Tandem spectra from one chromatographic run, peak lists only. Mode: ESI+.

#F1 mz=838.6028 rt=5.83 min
[184.073,12];
[697.506,4];
[780.549,100];
[838.600,16]

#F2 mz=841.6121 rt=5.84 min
[184.072,11];
[185.076,2];
[782.562,12];
[783.565,100];
[841.614,22]

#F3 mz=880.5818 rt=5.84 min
[184.073,12];
[264.267,2];
[385.263,1];
[503.500,1];
[520.504,2];
[520.518,1];
[521.508,4];
[538.511,1];
[539.528,1];
[603.532,4];
[683.567,3];
[695.498,13];
[701.576,1];
[820.487,1];
[822.577,1];
[836.508,1];
[845.616,8];
[863.562,1];
[863.628,11];
[880.576,100]

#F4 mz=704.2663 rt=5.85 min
[86.098,2];
[125.001,4];
[184.074,100];
[185.077,3];
[685.558,2]

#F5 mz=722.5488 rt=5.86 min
[184.073,10];
[185.075,2];
[280.264,2];
[282.280,1];
[346.009,1];
[462.792,2];
[502.499,6];
[520.509,6];
[520.534,1];
[581.476,1];
[607.560,1];
[652.458,1];
[666.480,1];
[682.444,3];
[693.010,3];
[693.025,1];
[706.535,3];
[722.549,100]

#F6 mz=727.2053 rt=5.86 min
[59.063,13];
[86.099,3];
[146.981,4];
[521.516,2];
[523.464,5];
[542.490,38];
[542.520,2];
[543.495,97];
[544.504,3];
[545.456,10];
[546.463,3];
[586.483,4];
[666.479,53];
[667.484,100];
[668.485,14];
[669.446,13];
[669.472,3];
[706.553,8];
[725.556,90];
[727.204,89]

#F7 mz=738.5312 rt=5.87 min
[184.073,1];
[203.179,1];
[311.258,12];
[330.279,1];
[597.486,100]

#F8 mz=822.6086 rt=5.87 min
[184.074,13];
[637.515,5];
[725.557,1];
[762.086,2];
[764.555,100];
[822.598,25]

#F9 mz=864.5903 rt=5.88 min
[184.074,13];
[679.557,2];
[804.505,4];
[806.566,100];
[846.615,1];
[864.603,31]

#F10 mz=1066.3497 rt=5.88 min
[184.072,14];
[666.464,1];
[666.486,1];
[703.573,100];
[704.562,5];
[704.579,24];
[704.613,1];
[705.591,1];
[706.538,3];
[707.548,3];
[714.557,4];
[725.554,43];
[726.533,4];
[726.566,25];
[728.526,4];
[804.539,3];
[806.554,14];
[806.580,5];
[1066.336,31]

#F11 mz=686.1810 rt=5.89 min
[73.049,2];
[207.033,3];
[223.064,10];
[225.042,2];
[266.999,14];
[268.976,1];
[281.051,21];
[285.009,3];
[297.083,8];
[299.061,4];
[341.018,9];
[355.069,99];
[359.026,2];
[371.101,81];
[373.078,4];
[400.978,1];
[429.089,17];
[445.119,8];
[447.104,3];
[669.143,1];
[686.179,100]

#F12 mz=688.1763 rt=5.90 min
[223.064,6];
[225.061,5];
[266.999,5];
[268.994,7];
[281.052,10];
[282.054,4];
[283.050,6];
[297.081,6];
[299.066,3];
[299.084,4];
[341.018,6];
[355.070,39];
[356.070,20];
[357.069,48];
[371.103,34];
[372.100,16];
[373.099,37];
[429.086,4];
[431.082,15];
[446.128,3];
[447.115,4];
[688.175,100]

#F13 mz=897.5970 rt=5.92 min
[184.073,20];
[637.558,2];
[685.566,1];
[697.496,1];
[698.520,6];
[703.570,100];
[839.536,6];
[839.578,2];
[897.595,33]

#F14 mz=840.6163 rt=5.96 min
[184.073,13];
[386.282,1];
[652.536,2];
[653.538,10];
[654.543,7];
[655.549,29];
[697.520,7];
[698.519,12];
[699.521,100];
[782.562,60];
[837.871,1]

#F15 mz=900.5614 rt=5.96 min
[184.074,12];
[601.519,2];
[603.533,2];
[706.535,100];
[900.562,27]

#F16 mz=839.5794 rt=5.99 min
[341.300,1];
[651.531,9];
[652.533,18];
[653.538,20];
[654.543,89];
[697.517,7];
[698.518,100];
[781.548,2]

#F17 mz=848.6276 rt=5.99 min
[184.073,12];
[549.463,1];
[549.487,4];
[551.508,2];
[566.221,1];
[575.497,6];
[575.523,1];
[577.513,3];
[603.525,1];
[698.537,1];
[790.570,100];
[848.617,17]

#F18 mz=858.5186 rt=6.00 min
[59.064,10];
[135.062,5];
[184.073,35];
[185.078,8];
[186.082,4];
[207.999,17];
[460.952,5];
[534.972,33];
[596.980,20];
[651.530,12];
[673.034,6];
[673.060,3];
[673.504,29];
[673.541,4];
[677.087,4];
[685.048,59];
[713.481,7];
[763.076,3];
[771.482,10];
[823.138,6];
[856.760,5];
[858.510,100]

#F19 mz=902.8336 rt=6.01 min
[365.224,3];
[599.480,4];
[599.501,6];
[601.518,14];
[602.512,15];
[603.532,100];
[604.541,8];
[605.535,10];
[627.530,4];
[633.192,3];
[633.233,8];
[673.238,6];
[673.268,5];
[708.538,12];
[719.493,3];
[733.540,4];
[751.276,4];
[751.303,5];
[791.334,4];
[869.361,19];
[869.405,4];
[885.768,5]

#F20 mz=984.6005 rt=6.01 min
[184.072,11];
[262.050,7];
[269.231,5];
[341.304,18];
[371.110,3];
[477.006,2];
[627.531,88];
[790.570,100];
[924.469,7]

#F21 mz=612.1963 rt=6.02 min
[73.050,1];
[149.045,4];
[207.035,12];
[209.042,4];
[223.061,13];
[225.048,2];
[266.991,13];
[267.008,14];
[281.050,59];
[297.089,7];
[299.062,16];
[326.960,18];
[341.020,32];
[355.070,81];
[359.025,11];
[371.101,41];
[415.044,24];
[429.088,85];
[503.122,12];
[595.133,60];
[612.201,100]

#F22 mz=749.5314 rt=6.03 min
[184.074,46];
[185.075,11];
[225.054,8];
[281.050,4];
[300.064,4];
[313.270,3];
[339.290,5];
[341.022,1];
[356.060,3];
[387.279,6];
[401.974,4];
[417.029,3];
[563.065,2];
[564.077,12];
[577.512,100];
[577.569,5];
[607.517,7];
[608.505,10];
[608.526,21];
[623.490,4];
[654.118,4];
[749.530,22]

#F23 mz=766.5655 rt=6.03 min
[184.073,15];
[337.273,1];
[338.278,2];
[339.285,2];
[577.518,63];
[623.501,3];
[624.505,6];
[625.508,37];
[749.532,6];
[764.115,1];
[766.565,100]

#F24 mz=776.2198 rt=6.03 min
[184.076,3];
[221.081,5];
[223.060,5];
[267.003,8];
[281.050,14];
[297.077,11];
[315.099,3];
[341.014,14];
[355.070,35];
[371.099,36];
[389.104,8];
[415.034,5];
[429.090,20];
[445.116,24];
[503.107,13];
[519.129,8];
[577.511,19];
[625.499,4];
[635.504,34];
[741.192,26];
[741.216,3];
[776.228,100]

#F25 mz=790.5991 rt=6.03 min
[184.074,21];
[369.350,7];
[404.389,2];
[603.531,6];
[604.535,10];
[605.539,41];
[649.510,2];
[730.204,1];
[732.549,100]

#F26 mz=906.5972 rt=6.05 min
[184.074,12];
[341.303,1];
[342.309,1];
[343.313,1];
[627.531,7];
[628.534,12];
[629.539,37];
[889.565,8];
[906.596,100]

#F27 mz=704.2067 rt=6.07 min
[184.073,26];
[207.030,2];
[223.065,23];
[225.042,3];
[225.062,6];
[267.000,18];
[268.979,3];
[281.049,19];
[285.004,7];
[297.085,13];
[299.067,8];
[341.017,25];
[343.021,7];
[355.071,83];
[359.033,11];
[370.989,2];
[371.100,76];
[372.079,2];
[373.101,3];
[429.086,25];
[445.118,40];
[704.199,100]

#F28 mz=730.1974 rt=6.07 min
[86.098,3];
[124.999,4];
[184.074,100];
[185.076,2];
[308.287,1];
[711.587,5]

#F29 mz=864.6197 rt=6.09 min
[184.073,11];
[679.560,3];
[803.977,1];
[806.562,100];
[864.614,12]

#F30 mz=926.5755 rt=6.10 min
[184.073,11];
[732.548,100];
[926.580,26]

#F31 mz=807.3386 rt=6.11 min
[86.098,3];
[125.000,6];
[184.073,100];
[185.076,12];
[496.341,1];
[803.978,2];
[804.975,3]

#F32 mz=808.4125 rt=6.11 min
[86.098,2];
[125.000,4];
[184.073,100];
[185.076,24];
[186.078,7];
[805.972,3]

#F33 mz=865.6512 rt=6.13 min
[184.074,10];
[185.077,1];
[680.567,3];
[724.536,12];
[806.564,9];
[807.569,100]

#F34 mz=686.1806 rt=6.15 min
[73.049,2];
[207.032,5];
[223.064,17];
[225.042,3];
[265.019,1];
[266.999,14];
[268.978,2];
[281.051,28];
[285.009,4];
[297.082,14];
[299.062,7];
[341.017,6];
[355.070,100];
[371.101,70];
[373.080,8];
[429.088,17];
[447.097,3];
[669.152,4];
[686.178,40]

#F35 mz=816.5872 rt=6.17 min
[184.074,18];
[627.532,10];
[631.551,1];
[675.520,3];
[758.567,100];
[782.568,3];
[783.569,2];
[799.545,1];
[816.596,35]

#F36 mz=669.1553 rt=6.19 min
[281.048,21];
[355.073,100];
[355.094,10];
[371.106,20];
[400.103,11];
[429.078,5]

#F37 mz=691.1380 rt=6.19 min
[184.073,3];
[282.053,2];
[283.048,4];
[284.048,3];
[285.046,2];
[299.081,2];
[355.064,2];
[356.069,4];
[357.066,8];
[358.071,10];
[359.066,4];
[360.066,4];
[372.104,2];
[373.097,4];
[374.101,4];
[375.091,3];
[376.101,3];
[432.088,2];
[433.086,2];
[549.484,43];
[550.487,5];
[691.135,100]

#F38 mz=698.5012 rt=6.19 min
[119.086,23];
[135.078,1];
[311.257,25];
[388.261,12];
[413.327,3];
[434.266,2];
[505.109,2];
[545.383,1];
[547.401,4];
[557.487,10];
[561.378,2];
[681.468,100];
[698.502,84]

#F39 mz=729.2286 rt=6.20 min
[59.064,100];
[60.066,5];
[184.073,96];
[556.509,4];
[587.501,81];
[588.496,29];
[588.524,15];
[680.506,21];
[718.563,4];
[718.633,17];
[720.526,9];
[720.561,55]

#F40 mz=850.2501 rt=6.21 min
[221.085,6];
[223.064,15];
[267.000,13];
[281.052,31];
[285.010,5];
[297.083,16];
[299.062,8];
[341.018,32];
[355.070,100];
[359.028,8];
[371.101,97];
[389.111,4];
[415.037,8];
[429.088,56];
[445.119,65];
[463.129,3];
[503.107,22];
[519.137,13];
[577.126,11];
[593.156,4];
[815.210,41];
[850.246,69]

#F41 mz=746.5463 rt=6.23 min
[184.074,50];
[264.268,5];
[265.252,6];
[310.275,15];
[311.256,4];
[313.270,5];
[339.288,100];
[352.261,3];
[362.244,8];
[364.262,21];
[383.259,59];
[385.269,17];
[408.251,6];
[438.300,4];
[506.289,7];
[549.485,3];
[605.487,24];
[717.583,9];
[728.507,4];
[744.172,3]

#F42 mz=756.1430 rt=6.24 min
[141.075,2];
[166.064,2];
[184.074,100];
[185.076,9];
[339.293,2];
[734.546,10]

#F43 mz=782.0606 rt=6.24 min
[86.097,1];
[125.001,2];
[184.074,100];
[576.504,2];
[592.536,2];
[597.479,1];
[598.487,5];
[599.500,1];
[623.503,9];
[722.479,7];
[758.560,2];
[758.585,1];
[759.569,2];
[764.520,5];
[780.026,1];
[780.062,3];
[780.556,2]

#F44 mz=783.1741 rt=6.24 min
[86.098,2];
[125.000,5];
[184.074,100];
[185.076,3];
[496.340,1];
[780.054,3]

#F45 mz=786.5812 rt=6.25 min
[120.969,1];
[164.010,1];
[184.073,16];
[185.077,4];
[186.078,4];
[187.081,1];
[487.221,1];
[601.517,4];
[623.501,3];
[645.483,23];
[663.492,1];
[743.459,11];
[769.593,1];
[782.569,1];
[784.066,1];
[786.584,100]

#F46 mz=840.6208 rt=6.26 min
[184.073,13];
[655.555,5];
[699.531,5];
[782.567,100];
[840.615,16]

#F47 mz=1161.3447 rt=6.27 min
[184.074,11];
[623.489,15];
[623.507,12];
[624.514,6];
[720.540,12];
[756.578,9];
[758.564,73];
[759.542,6];
[759.581,31];
[760.597,12];
[764.514,29];
[765.517,17];
[780.549,13];
[780.583,6];
[781.562,13];
[782.567,100];
[783.562,9];
[784.568,6];
[805.556,9];
[808.582,19];
[809.588,8];
[1161.334,46]

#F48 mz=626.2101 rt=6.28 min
[73.050,3];
[73.057,2];
[147.064,2];
[207.029,4];
[221.088,16];
[223.010,2];
[223.064,11];
[223.082,2];
[266.997,15];
[281.051,33];
[297.070,3];
[299.052,8];
[341.019,30];
[353.937,3];
[355.070,100];
[371.100,40];
[429.081,33];
[445.111,30];
[445.138,9];
[519.126,31];
[626.216,76]

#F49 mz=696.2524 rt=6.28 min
[147.065,5];
[149.047,4];
[159.116,5];
[160.000,1];
[184.071,2];
[185.073,4];
[186.083,2];
[221.078,2];
[221.085,2];
[281.052,51];
[299.062,17];
[326.967,12];
[341.014,4];
[341.034,3];
[357.089,2];
[415.022,3];
[415.039,17];
[503.106,69];
[552.514,5];
[580.527,2];
[696.253,100]

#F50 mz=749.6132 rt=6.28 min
[184.074,100];
[185.077,21];
[186.078,19];
[341.314,4];
[353.288,9];
[355.063,5];
[361.272,14];
[362.262,5];
[362.287,7];
[388.273,7];
[388.289,10];
[389.259,4];
[563.540,10];
[564.540,96];
[607.500,4];
[608.508,33];
[691.540,15];
[717.561,4];
[721.563,4];
[722.547,6]

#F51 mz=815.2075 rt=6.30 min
[124.998,1];
[184.074,5];
[267.001,1];
[281.060,2];
[299.066,1];
[341.301,2];
[341.319,1];
[342.313,1];
[355.070,4];
[376.289,2];
[421.278,1];
[537.516,3];
[627.547,1];
[628.525,2];
[629.545,100];
[630.549,20];
[804.617,1];
[808.573,8];
[808.602,3];
[809.581,2];
[815.198,2]

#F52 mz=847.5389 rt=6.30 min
[184.072,15];
[219.174,28];
[356.061,9];
[552.334,32];
[564.362,14];
[576.500,11];
[624.493,14];
[625.504,9];
[629.532,11];
[629.555,14];
[662.616,9];
[770.523,25];
[787.473,48];
[788.452,16];
[788.473,47];
[789.587,16];
[798.470,10];
[798.502,16];
[799.510,38];
[812.222,15];
[817.526,33];
[847.527,100]

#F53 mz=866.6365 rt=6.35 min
[184.073,11];
[681.571,1];
[808.580,100];
[866.629,20]

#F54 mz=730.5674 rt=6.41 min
[184.070,31];
[195.036,42];
[223.060,5];
[281.051,15];
[308.291,32];
[310.313,23];
[337.273,24];
[341.014,7];
[355.074,15];
[355.094,5];
[371.096,6];
[429.089,3];
[431.078,5];
[532.509,7];
[575.501,100];
[577.121,18];
[589.518,4];
[589.528,10];
[695.184,8];
[712.549,4];
[712.576,13];
[728.266,4]

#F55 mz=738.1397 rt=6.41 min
[184.071,56];
[185.072,8];
[186.079,24];
[575.500,100];
[576.506,79];
[576.542,14];
[577.503,7];
[577.514,52];
[599.497,14];
[599.527,22];
[600.494,33];
[600.538,29];
[601.491,22];
[601.512,22];
[716.501,24];
[716.520,16];
[717.511,12];
[717.540,8]

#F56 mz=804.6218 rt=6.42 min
[184.072,21];
[605.550,4];
[619.560,2];
[649.517,10];
[746.567,100];
[792.585,2];
[793.584,2];
[794.586,1]

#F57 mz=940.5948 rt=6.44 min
[184.072,11];
[423.220,2];
[526.319,3];
[599.497,1];
[627.530,3];
[628.537,4];
[746.566,100];
[755.595,11];
[765.488,1];
[808.660,1];
[940.599,50]

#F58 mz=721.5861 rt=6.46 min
[184.073,7];
[185.076,3];
[186.079,2];
[285.243,33];
[286.246,25];
[313.274,32];
[314.277,33];
[523.470,24];
[524.474,100];
[541.482,7];
[542.484,25];
[577.513,2];
[578.523,16];
[704.531,4]

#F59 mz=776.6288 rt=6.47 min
[184.073,14];
[352.282,2];
[355.068,2];
[371.103,2];
[387.287,3];
[388.289,3];
[389.284,4];
[445.119,1];
[579.536,10];
[591.532,100];
[607.509,1];
[627.536,4];
[635.537,12];
[718.567,84];
[755.491,1];
[768.559,2]

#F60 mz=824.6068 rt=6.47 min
[184.073,20];
[339.286,1];
[605.546,1];
[607.557,3];
[625.515,7];
[639.563,6];
[683.562,2];
[766.569,100];
[792.594,8];
[792.632,1];
[824.603,49]

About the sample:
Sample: run type: pooled QC; method: positive ion mode
Dataset: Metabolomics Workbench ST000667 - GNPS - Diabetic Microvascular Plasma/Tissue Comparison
